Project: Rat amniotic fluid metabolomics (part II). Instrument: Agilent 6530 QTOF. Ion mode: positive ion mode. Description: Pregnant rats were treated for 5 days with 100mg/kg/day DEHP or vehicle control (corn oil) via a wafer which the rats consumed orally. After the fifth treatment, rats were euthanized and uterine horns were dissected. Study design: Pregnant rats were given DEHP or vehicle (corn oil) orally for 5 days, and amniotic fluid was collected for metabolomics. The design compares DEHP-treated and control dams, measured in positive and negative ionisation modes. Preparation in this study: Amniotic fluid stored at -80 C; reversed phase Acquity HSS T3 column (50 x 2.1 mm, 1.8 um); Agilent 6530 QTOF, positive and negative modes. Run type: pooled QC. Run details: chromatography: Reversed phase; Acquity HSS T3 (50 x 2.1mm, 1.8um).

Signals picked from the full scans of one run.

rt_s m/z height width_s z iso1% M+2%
237 304.150 2.1e3 19 - - -
238 132.004 3.7e3 95 - - -
239 183.059 1.9e3 9 - - -
240 183.066 1.9e3 4 - - -
240 151.035 1.9e3 6 - - -
241 144.987 1.9e3 37 - - -
242 178.084 2.5e3 6 - - -
242 178.120 2.3e3 14 - - -
243 229.154 2.9e3 14 - - -
243 244.154 2.1e3 5 - - -
244 181.086 3.6e3 5 - - -
244 143.997 2.6e3 18 - - -
245 158.997 2.3e3 38 - - -
245 151.037 2.1e3 18 - - -
245 144.986 2.1e3 56 - - -
245 224.095 2.1e3 10 - - -
246 187.093 3.1e3 5 - - -
246 143.035 2.2e3 67 - - -
247 184.993 2.1e3 13 - - -
248 286.140 2.7e3 10 - - -
249 236.129 5.0e3 4 1 17 -
250 139.074 4.6e3 4 - - -
252 281.116 2.0e3 6 - - -
252 384.841 1.9e3 6 - - -
252 296.136 5.4e3 4 1 20 -
253 143.998 2.8e3 12 - - -
254 136.067 2.2e3 4 - - -
254 182.080 2.0e3 12 - - -
257 220.119 3.6e3 5 - - -
257 226.019 1.9e3 8 - - -
258 251.071 5.2e3 8 - - -
258 175.034 4.9e3 7 - - -
258 215.023 4.8e3 9 - - -
258 166.082 2.4e3 4 - - -
258 226.015 2.0e3 9 1 27 -
259 281.113 2.8e3 10 - - -
259 135.102 5.1e3 5 - - -
261 158.116 7.2e3 6 - - -
262 166.086 2.3e3 19 - - -
264 142.966 3.9e3 92 - - -
